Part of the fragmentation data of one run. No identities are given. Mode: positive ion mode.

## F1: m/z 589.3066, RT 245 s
333.181(0.24)
343.167(1.00)
344.172(0.42)
346.196(0.15)
347.193(0.25)
464.219(0.29)
466.235(0.21)
586.052(0.23)
587.292(0.31)
589.299(0.97)

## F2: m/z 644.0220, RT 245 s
318.669(0.25)
318.890(0.25)
393.205(0.29)
518.011(0.32)
553.213(0.26)
581.859(0.28)
602.026(0.96)
640.996(1.00)
641.504(0.52)
642.010(0.30)

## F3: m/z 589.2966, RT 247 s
343.169(1.00)
344.168(0.48)
348.212(0.29)
429.233(0.21)
463.204(0.23)
464.222(0.41)
465.223(0.43)
466.233(0.43)
586.049(0.35)
587.282(0.55)

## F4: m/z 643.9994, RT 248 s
323.237(0.06)
408.274(0.05)
417.147(0.05)
436.799(0.05)
517.006(0.05)
602.024(0.13)
603.017(0.05)
641.007(0.32)
641.513(0.12)
644.008(1.00)

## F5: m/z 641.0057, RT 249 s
148.047(0.14)
248.909(0.15)
395.968(0.19)
413.218(0.18)
483.268(0.16)
484.708(0.16)
502.001(0.15)
602.021(0.95)
622.025(0.17)
641.006(1.00)

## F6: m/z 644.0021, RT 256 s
193.836(0.06)
219.145(0.07)
460.131(0.07)
517.003(0.08)
582.042(0.07)
590.644(0.08)
602.018(0.19)
637.973(0.06)
641.009(0.22)
644.007(1.00)

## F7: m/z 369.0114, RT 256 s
144.870(0.45)
199.112(0.51)
245.946(0.52)
247.933(1.00)
254.921(0.45)
265.938(0.45)
313.941(0.62)
349.008(0.87)
353.253(0.49)
359.985(0.51)

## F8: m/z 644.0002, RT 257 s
289.952(0.37)
336.942(0.28)
466.184(0.28)
501.269(0.29)
602.019(0.98)
622.044(0.45)
623.213(0.29)
626.773(0.31)
641.001(1.00)
641.502(0.30)

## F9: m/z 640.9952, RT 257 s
222.117(0.61)
331.959(0.19)
431.182(0.25)
455.985(0.23)
527.217(0.21)
562.006(0.32)
580.823(0.20)
582.002(0.23)
602.031(0.46)
641.002(1.00)

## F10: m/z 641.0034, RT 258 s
115.115(0.22)
211.934(0.18)
222.111(0.34)
289.946(0.17)
347.198(0.19)
479.119(0.17)
528.145(0.17)
583.028(0.21)
602.017(0.63)
641.001(1.00)

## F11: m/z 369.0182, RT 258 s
221.938(0.47)
229.920(0.53)
265.944(0.47)
266.929(0.47)
313.942(0.52)
325.916(0.45)
331.954(1.00)
333.948(0.49)
349.007(0.58)
350.012(0.48)

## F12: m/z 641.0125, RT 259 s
162.961(0.22)
180.928(0.23)
222.115(0.26)
331.180(0.23)
542.016(0.21)
582.012(0.30)
590.552(0.23)
602.025(1.00)
603.026(0.44)
641.011(0.87)

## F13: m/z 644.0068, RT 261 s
177.051(0.05)
265.943(0.07)
518.005(0.06)
582.003(0.09)
602.029(0.30)
603.031(0.06)
641.006(0.20)
641.506(0.10)
641.991(0.06)
644.011(1.00)

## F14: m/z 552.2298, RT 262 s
384.421(0.11)
395.224(0.28)
413.238(0.48)
414.241(0.16)
431.243(0.16)
493.194(0.28)
511.202(0.23)
512.213(0.16)
529.217(1.00)
530.211(0.35)

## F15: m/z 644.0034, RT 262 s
227.992(0.07)
299.133(0.07)
404.106(0.07)
473.182(0.07)
562.013(0.07)
601.208(0.10)
602.016(0.22)
641.004(0.29)
641.518(0.14)
644.011(1.00)

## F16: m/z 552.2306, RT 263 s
395.227(0.20)
413.235(0.42)
414.238(0.20)
449.251(0.19)
493.190(0.25)
511.210(0.27)
512.207(0.19)
529.214(1.00)
530.217(0.23)
531.211(0.16)

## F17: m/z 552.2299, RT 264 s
395.222(0.17)
413.233(0.44)
414.242(0.15)
431.247(0.15)
432.250(0.09)
493.196(0.24)
494.199(0.09)
511.198(0.22)
529.217(1.00)
530.214(0.30)

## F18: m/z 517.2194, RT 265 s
142.939(1.00)
177.058(0.12)
218.941(0.09)
237.876(0.10)
262.253(0.09)
357.298(0.10)
459.016(0.11)
483.318(0.11)
511.168(0.11)
517.217(0.43)

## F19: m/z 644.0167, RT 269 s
247.937(0.07)
290.920(0.07)
550.545(0.08)
585.538(0.06)
602.001(0.11)
603.031(0.09)
641.006(0.27)
641.511(0.10)
641.727(0.07)
644.007(1.00)

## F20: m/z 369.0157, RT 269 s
161.132(0.79)
229.921(0.55)
245.935(0.55)
246.918(0.60)
247.929(0.99)
253.198(0.52)
307.977(0.51)
347.121(0.52)
348.696(0.49)
353.251(1.00)

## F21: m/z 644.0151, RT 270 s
259.152(0.08)
299.951(0.07)
555.801(0.08)
568.295(0.07)
601.974(0.08)
602.029(0.07)
602.057(0.07)
640.996(0.10)
641.517(0.07)
644.010(1.00)

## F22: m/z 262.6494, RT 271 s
145.101(0.07)
164.879(0.06)
197.111(0.08)
206.116(0.18)
215.117(0.17)
224.126(0.57)
233.130(1.00)
242.079(0.06)
242.137(0.51)
251.145(0.06)

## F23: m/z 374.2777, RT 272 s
145.101(0.05)
199.148(0.05)
213.164(0.06)
227.179(0.06)
239.179(0.09)
245.154(0.07)
254.204(0.07)
355.264(1.00)
356.267(0.28)
374.278(0.09)

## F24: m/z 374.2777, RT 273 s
159.116(0.05)
213.163(0.06)
227.179(0.05)
239.180(0.10)
245.154(0.08)
254.203(0.06)
337.253(0.06)
355.264(1.00)
356.267(0.26)
374.276(0.09)

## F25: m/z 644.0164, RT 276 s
288.938(0.09)
373.154(0.07)
442.681(0.07)
506.715(0.06)
528.283(0.07)
577.567(0.06)
602.030(0.08)
617.589(0.06)
640.995(0.13)
644.013(1.00)

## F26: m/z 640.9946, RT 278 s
159.052(0.31)
159.119(0.35)
200.105(0.40)
229.913(0.31)
246.999(0.32)
546.186(0.43)
573.302(0.35)
593.168(0.33)
602.020(1.00)
620.964(0.37)

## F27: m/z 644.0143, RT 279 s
224.932(0.05)
297.126(0.06)
518.009(0.05)
562.000(0.05)
575.296(0.07)
602.008(0.06)
637.991(0.07)
640.996(0.25)
641.046(0.10)
644.010(1.00)

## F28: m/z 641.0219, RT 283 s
213.126(0.78)
278.945(1.00)
355.116(0.78)
389.114(0.95)
390.653(0.83)
519.238(0.78)
527.937(0.76)
602.013(0.88)
621.934(0.71)
638.890(0.71)

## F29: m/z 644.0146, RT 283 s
201.208(0.05)
306.282(0.04)
358.986(0.04)
361.856(0.04)
367.342(0.05)
549.249(0.04)
602.021(0.08)
634.674(0.05)
641.005(0.11)
644.014(1.00)

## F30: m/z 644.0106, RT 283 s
531.437(0.03)
579.981(0.03)
596.794(0.03)
602.017(0.03)
618.995(0.03)
622.028(0.03)
640.998(0.21)
641.484(0.03)
642.006(0.05)
644.013(1.00)

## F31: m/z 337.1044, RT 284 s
84.959(0.07)
96.054(0.12)
107.086(0.07)
131.034(0.06)
188.074(0.09)
297.935(0.09)
303.166(0.09)
311.090(0.08)
335.228(0.07)
337.108(1.00)

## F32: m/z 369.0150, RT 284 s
212.917(0.40)
247.934(1.00)
265.939(0.33)
271.932(0.34)
288.088(0.28)
309.007(0.34)
333.245(0.29)
348.725(0.28)
348.999(0.41)
367.347(0.32)

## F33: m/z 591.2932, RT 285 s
124.074(0.18)
129.071(0.11)
180.102(1.00)
270.137(0.18)
303.173(0.48)
304.176(0.11)
343.169(0.61)
468.250(0.16)
565.201(0.14)
589.304(0.16)

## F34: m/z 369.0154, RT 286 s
135.114(0.36)
243.938(0.67)
247.932(1.00)
254.926(0.36)
297.987(0.52)
307.993(0.40)
348.998(0.89)
358.009(0.76)
360.014(1.00)
367.332(0.48)

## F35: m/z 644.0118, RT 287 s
125.100(0.06)
362.962(0.06)
459.051(0.07)
538.006(0.10)
573.009(0.07)
602.031(0.13)
637.975(0.08)
640.994(0.12)
641.506(0.15)
644.010(1.00)

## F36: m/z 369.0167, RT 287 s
147.120(0.38)
183.959(0.44)
241.947(0.37)
247.931(1.00)
254.922(0.40)
271.926(0.41)
330.885(0.41)
348.006(0.46)
358.007(0.62)
369.019(0.43)

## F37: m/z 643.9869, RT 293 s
276.011(0.35)
321.192(0.35)
423.861(0.36)
455.990(0.41)
494.915(0.35)
521.874(0.34)
602.016(0.78)
603.031(0.41)
641.004(1.00)
641.509(0.77)

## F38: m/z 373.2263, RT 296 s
204.979(0.42)
297.994(0.46)
307.993(0.70)
318.009(0.44)
328.671(0.97)
329.953(0.49)
348.004(0.97)
349.001(1.00)
350.007(0.43)
357.998(0.44)

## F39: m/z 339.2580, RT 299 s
159.045(0.08)
192.887(0.08)
209.071(0.11)
214.917(0.10)
262.748(0.08)
282.083(0.08)
299.010(0.08)
301.103(0.11)
336.894(0.08)
337.107(1.00)

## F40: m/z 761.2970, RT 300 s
299.141(0.88)
300.139(0.15)
365.955(0.09)
396.165(0.10)
429.181(0.09)
475.174(1.00)
476.166(0.20)
583.250(0.11)
646.889(0.11)
761.306(0.16)

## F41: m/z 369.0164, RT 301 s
85.025(0.47)
185.947(0.45)
247.932(1.00)
271.933(0.63)
314.949(0.50)
330.005(0.51)
339.225(0.51)
348.992(0.55)
352.281(0.74)
360.008(0.49)

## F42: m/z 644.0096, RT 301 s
152.897(0.06)
298.956(0.06)
432.302(0.08)
519.007(0.06)
590.957(0.07)
601.902(0.07)
602.028(0.22)
603.013(0.06)
641.004(0.14)
644.006(1.00)

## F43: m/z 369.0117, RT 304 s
90.052(0.50)
229.920(1.00)
243.939(0.90)
247.934(0.83)
285.945(0.61)
286.064(0.51)
313.949(0.51)
331.955(0.50)
349.004(0.65)
360.716(0.58)

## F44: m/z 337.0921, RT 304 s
188.971(0.97)
190.049(0.68)
217.965(0.87)
294.950(0.71)
304.117(0.97)
308.914(0.84)
313.046(0.84)
313.993(0.90)
320.911(0.97)
335.222(1.00)

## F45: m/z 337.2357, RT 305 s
99.988(0.48)
120.082(0.44)
183.998(0.50)
251.161(0.54)
259.871(1.00)
284.050(0.56)
315.889(0.48)
321.925(0.50)
331.221(0.88)
335.223(0.86)

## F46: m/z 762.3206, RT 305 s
241.104(0.11)
241.131(0.24)
242.142(0.15)
299.137(0.96)
300.144(0.32)
475.171(1.00)
476.171(0.28)
679.017(0.10)
715.244(0.10)
762.312(0.11)

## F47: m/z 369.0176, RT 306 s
123.115(0.39)
273.869(0.51)
283.216(0.44)
296.942(0.44)
337.997(0.40)
348.004(0.52)
349.006(0.49)
350.006(1.00)
358.008(0.57)
360.003(0.49)

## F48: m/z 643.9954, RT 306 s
195.034(0.28)
285.170(0.41)
335.960(0.24)
361.120(0.24)
392.087(0.24)
434.035(0.25)
575.241(0.26)
602.024(0.24)
641.003(1.00)
641.504(0.41)

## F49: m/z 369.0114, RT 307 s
205.956(0.32)
212.914(0.38)
247.931(0.70)
301.132(0.40)
338.998(0.50)
348.722(0.34)
349.006(0.36)
358.011(1.00)
360.016(0.49)
369.013(0.57)

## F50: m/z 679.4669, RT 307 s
190.937(0.07)
241.047(0.07)
293.977(0.08)
299.145(0.08)
378.182(0.07)
474.211(0.12)
536.537(0.11)
614.445(0.09)
619.428(0.07)
679.461(1.00)

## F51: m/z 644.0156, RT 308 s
430.313(0.06)
484.066(0.06)
501.995(0.06)
518.005(0.07)
522.000(0.08)
582.020(0.07)
641.004(0.16)
641.064(0.06)
641.501(0.06)
644.010(1.00)

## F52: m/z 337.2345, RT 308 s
160.803(0.05)
180.110(0.05)
212.011(0.09)
232.945(0.07)
278.077(0.05)
289.112(0.07)
291.153(0.06)
306.677(0.05)
332.224(0.07)
337.231(1.00)

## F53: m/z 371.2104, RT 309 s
246.880(0.37)
247.934(1.00)
254.921(0.33)
265.939(0.32)
310.187(0.34)
339.010(0.27)
349.008(0.76)
353.953(0.34)
358.012(0.34)
360.017(0.28)

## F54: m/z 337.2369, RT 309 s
85.101(0.05)
95.084(0.04)
120.081(0.04)
136.117(0.05)
138.094(0.05)
229.084(0.04)
288.989(0.05)
331.179(0.04)
335.167(0.05)
337.235(1.00)

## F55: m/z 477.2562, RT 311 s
357.280(0.04)
395.226(0.12)
413.236(0.22)
414.243(0.05)
431.247(0.27)
432.254(0.09)
449.257(1.00)
450.262(0.31)
467.268(0.09)
468.280(0.07)

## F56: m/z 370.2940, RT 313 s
85.028(0.33)
95.086(0.27)
245.941(0.40)
247.931(0.42)
297.987(0.34)
316.941(0.27)
318.996(0.37)
349.010(0.67)
358.003(0.40)
370.288(1.00)

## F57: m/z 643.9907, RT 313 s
165.039(0.25)
181.006(0.22)
333.164(0.22)
357.289(0.32)
597.779(0.24)
600.468(0.24)
602.018(0.43)
610.317(0.24)
641.006(1.00)
641.502(0.24)

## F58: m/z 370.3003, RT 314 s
85.028(0.92)
97.105(0.45)
168.974(0.50)
240.013(0.47)
243.940(0.91)
268.268(1.00)
287.947(0.53)
329.000(0.59)
349.001(0.50)
360.010(0.98)

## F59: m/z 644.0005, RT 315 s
270.043(0.31)
330.158(0.31)
404.937(0.40)
406.129(0.33)
455.994(0.29)
460.366(0.36)
503.253(0.40)
571.151(0.34)
602.021(1.00)
641.008(0.51)

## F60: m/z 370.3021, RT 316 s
85.029(0.92)
247.933(0.52)
268.256(0.42)
271.934(0.37)
288.988(0.33)
328.995(0.46)
339.004(0.42)
349.004(0.83)
358.010(0.73)
360.012(1.00)

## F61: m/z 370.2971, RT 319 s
144.097(0.23)
229.923(0.49)
245.938(0.25)
248.941(0.21)
338.991(0.22)
339.371(0.22)
348.001(0.23)
348.997(0.52)
359.011(0.39)
370.299(1.00)

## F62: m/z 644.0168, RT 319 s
140.070(0.03)
230.981(0.03)
521.252(0.07)
541.281(0.04)
584.775(0.03)
595.393(0.03)
602.024(0.05)
622.036(0.03)
640.995(0.10)
644.009(1.00)

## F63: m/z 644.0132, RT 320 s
178.990(0.12)
218.064(0.10)
254.930(0.10)
347.854(0.11)
567.338(0.10)
581.997(0.19)
641.003(0.23)
641.498(0.13)
641.988(0.11)
644.012(1.00)

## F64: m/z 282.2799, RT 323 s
82.950(0.11)
83.084(0.14)
149.129(0.09)
162.017(0.07)
190.039(0.07)
236.805(0.09)
252.130(0.08)
252.271(0.19)
266.089(0.07)
282.281(1.00)

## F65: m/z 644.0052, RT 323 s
123.988(0.08)
274.073(0.08)
349.325(0.07)
409.064(0.07)
518.392(0.08)
565.994(0.09)
602.023(0.10)
622.030(0.08)
641.007(0.17)
644.008(1.00)

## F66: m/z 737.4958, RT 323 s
168.009(0.09)
251.052(0.09)
295.049(0.11)
382.002(0.10)
520.787(0.14)
627.100(0.10)
630.042(0.14)
734.443(0.10)
735.536(0.09)
737.501(1.00)

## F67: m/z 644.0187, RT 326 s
223.117(0.04)
278.900(0.04)
582.292(0.05)
602.020(0.06)
602.060(0.04)
611.868(0.04)
634.637(0.04)
640.998(0.16)
641.504(0.05)
644.010(1.00)

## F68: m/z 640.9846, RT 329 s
139.018(0.54)
164.984(0.81)
259.101(0.52)
313.269(0.60)
363.078(0.62)
438.369(0.63)
469.211(0.50)
497.132(0.50)
518.007(0.50)
602.019(1.00)

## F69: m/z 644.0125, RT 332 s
200.977(0.07)
329.172(0.06)
338.804(0.06)
512.839(0.06)
562.001(0.07)
602.017(0.08)
622.026(0.07)
637.967(0.08)
641.002(0.19)
644.007(1.00)

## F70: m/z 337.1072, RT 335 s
99.077(0.08)
135.003(0.08)
163.151(0.08)
244.099(0.08)
270.251(0.08)
282.113(0.07)
313.204(0.12)
315.231(0.11)
316.904(0.09)
337.105(1.00)

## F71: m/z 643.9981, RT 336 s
172.939(0.30)
331.158(0.30)
539.278(0.55)
540.276(0.43)
557.275(0.26)
575.261(0.24)
581.298(0.28)
598.314(0.28)
602.034(0.44)
641.003(1.00)

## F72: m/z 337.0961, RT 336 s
136.985(0.74)
168.142(0.67)
179.027(0.82)
210.122(0.74)
245.097(0.74)
270.952(0.64)
276.172(1.00)
295.986(0.67)
308.885(0.64)
331.225(0.92)

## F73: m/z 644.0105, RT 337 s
136.081(0.06)
136.923(0.06)
424.491(0.05)
539.273(0.23)
557.286(0.15)
558.283(0.05)
559.270(0.06)
602.031(0.05)
641.007(0.15)
644.010(1.00)

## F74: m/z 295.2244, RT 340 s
81.069(0.10)
111.079(0.07)
111.119(0.10)
115.073(0.07)
205.130(0.07)
220.219(0.07)
237.227(0.11)
250.929(0.08)
251.054(0.12)
295.227(1.00)

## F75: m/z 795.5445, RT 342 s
195.922(0.04)
266.290(0.04)
282.966(0.03)
538.515(0.08)
539.519(0.04)
555.119(0.05)
613.198(0.04)
647.587(0.04)
718.328(0.05)
795.546(1.00)

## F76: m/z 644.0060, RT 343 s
154.931(0.08)
172.945(0.05)
317.061(0.08)
557.283(0.18)
558.279(0.07)
559.291(0.06)
580.285(0.08)
599.313(0.06)
641.018(0.07)
644.012(1.00)

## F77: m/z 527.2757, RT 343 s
88.038(0.29)
102.091(0.10)
106.051(0.23)
142.937(1.00)
155.014(0.14)
267.267(0.12)
339.308(0.10)
341.308(0.38)
421.278(0.15)
508.309(0.18)

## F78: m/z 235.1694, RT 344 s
84.073(0.09)
90.977(0.10)
166.976(0.09)
179.009(0.09)
179.106(0.06)
180.999(0.06)
181.915(0.09)
207.054(0.09)
223.031(0.14)
235.167(1.00)

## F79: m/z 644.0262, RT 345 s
109.030(0.42)
136.921(0.61)
154.933(1.00)
172.945(0.74)
190.953(0.63)
317.061(0.76)
539.271(0.98)
540.279(0.48)
557.285(1.00)
558.299(0.46)

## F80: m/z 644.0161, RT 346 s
172.946(0.11)
206.998(0.08)
521.254(0.08)
539.262(0.15)
557.280(0.13)
559.279(0.08)
580.298(0.08)
598.309(0.08)
641.016(0.10)
644.013(1.00)

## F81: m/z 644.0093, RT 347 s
145.101(0.16)
317.064(0.17)
482.948(0.12)
539.271(0.67)
557.281(0.32)
558.285(0.12)
593.304(0.20)
598.302(0.27)
641.003(0.17)
644.009(1.00)

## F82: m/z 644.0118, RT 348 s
154.932(0.16)
172.943(0.13)
317.062(0.09)
539.268(0.37)
540.271(0.13)
557.275(0.38)
580.295(0.13)
598.309(0.09)
616.329(0.15)
644.012(1.00)

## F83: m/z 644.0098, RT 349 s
136.922(0.19)
172.943(0.10)
521.265(0.16)
539.271(0.34)
540.274(0.10)
557.283(0.22)
598.310(0.10)
616.314(0.10)
641.034(0.07)
644.007(1.00)

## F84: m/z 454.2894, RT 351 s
203.046(0.07)
311.265(0.07)
313.278(1.00)
314.269(0.12)
321.224(0.07)
328.193(0.07)
383.966(0.09)
437.290(0.10)
438.293(0.07)
451.334(0.07)

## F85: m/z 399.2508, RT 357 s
85.028(0.15)
101.098(0.18)
102.100(0.14)
199.074(0.60)
299.162(1.00)
337.200(0.17)
355.218(0.33)
356.218(0.12)
397.297(0.22)
399.255(0.55)

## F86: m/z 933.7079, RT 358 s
261.101(0.08)
319.194(0.10)
337.206(0.48)
338.210(0.09)
355.216(1.00)
356.220(0.18)
373.226(0.08)
635.456(0.98)
636.461(0.41)
637.462(0.09)

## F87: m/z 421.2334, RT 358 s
85.027(0.14)
146.980(0.08)
221.058(0.11)
319.193(0.05)
321.140(0.09)
337.204(0.13)
355.217(0.26)
373.228(0.05)
419.186(0.05)
421.236(1.00)

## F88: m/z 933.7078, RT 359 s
243.091(0.05)
319.195(0.12)
337.206(0.52)
338.208(0.07)
355.216(0.93)
356.221(0.15)
373.228(0.07)
635.457(1.00)
636.461(0.30)
637.463(0.10)

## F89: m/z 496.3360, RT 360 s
125.000(0.09)
184.041(0.04)
184.073(1.00)
185.076(0.16)
313.270(0.04)
355.219(0.07)
356.215(0.05)
421.231(0.05)
436.246(0.04)
496.335(0.31)

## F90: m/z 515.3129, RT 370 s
86.032(0.09)
89.937(0.11)
104.105(0.53)
313.261(0.12)
393.730(0.09)
439.524(0.12)
440.215(0.11)
459.245(1.00)
460.246(0.14)
507.289(0.08)

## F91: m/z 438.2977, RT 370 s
99.987(0.07)
152.050(0.06)
169.208(0.07)
191.113(0.05)
256.766(0.06)
266.285(0.36)
357.071(0.06)
364.253(0.13)
397.271(0.10)
438.303(1.00)

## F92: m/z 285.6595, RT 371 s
84.960(0.45)
112.990(0.45)
153.127(0.45)
184.074(1.00)
206.087(0.52)
245.043(0.48)
248.937(0.55)
256.150(0.60)
267.039(0.45)
268.162(0.58)

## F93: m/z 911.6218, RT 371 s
235.105(0.09)
337.199(0.09)
439.157(0.08)
446.083(0.11)
529.062(0.09)
571.935(0.11)
628.387(0.09)
645.284(0.10)
653.187(0.09)
911.632(1.00)

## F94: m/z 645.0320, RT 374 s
163.082(0.31)
173.027(0.30)
263.966(0.38)
276.823(0.31)
286.062(0.35)
317.065(1.00)
328.167(0.36)
371.088(0.37)
575.968(0.31)
629.326(0.52)

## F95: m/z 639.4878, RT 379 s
321.213(0.28)
322.214(0.04)
337.102(0.03)
339.221(0.96)
340.228(0.17)
357.232(1.00)
358.236(0.14)
375.243(0.34)
376.247(0.07)
639.487(0.92)

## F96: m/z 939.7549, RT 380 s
321.210(0.08)
339.221(0.34)
340.225(0.07)
345.239(0.11)
357.232(0.39)
358.235(0.08)
375.242(0.17)
639.487(1.00)
640.491(0.36)
641.494(0.08)

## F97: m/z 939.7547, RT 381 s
321.212(0.07)
339.221(0.36)
340.224(0.07)
345.239(0.07)
357.232(0.40)
358.234(0.08)
375.242(0.19)
639.487(1.00)
640.491(0.37)
641.492(0.08)

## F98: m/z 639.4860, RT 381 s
321.208(0.17)
339.220(1.00)
340.227(0.29)
357.231(0.94)
358.235(0.18)
359.236(0.05)
362.237(0.04)
375.242(0.40)
376.246(0.07)
639.487(0.79)

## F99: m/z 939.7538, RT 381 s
321.211(0.09)
339.222(0.41)
340.227(0.09)
357.232(0.55)
358.239(0.09)
375.241(0.27)
376.246(0.06)
639.490(1.00)
640.490(0.42)
641.493(0.10)

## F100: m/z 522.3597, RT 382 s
86.098(0.10)
104.107(0.27)
124.999(0.11)
184.073(0.94)
185.081(0.12)
339.283(0.06)
340.294(0.05)
341.304(0.11)
504.354(0.10)
522.354(1.00)

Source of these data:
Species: Homo sapiens
MS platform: impact
Extract: ethanol-water (9:1)
Time: day 0
Clinical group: healthy
Method: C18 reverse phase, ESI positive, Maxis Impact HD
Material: feces
Project: Malawi Legume Study
Accession: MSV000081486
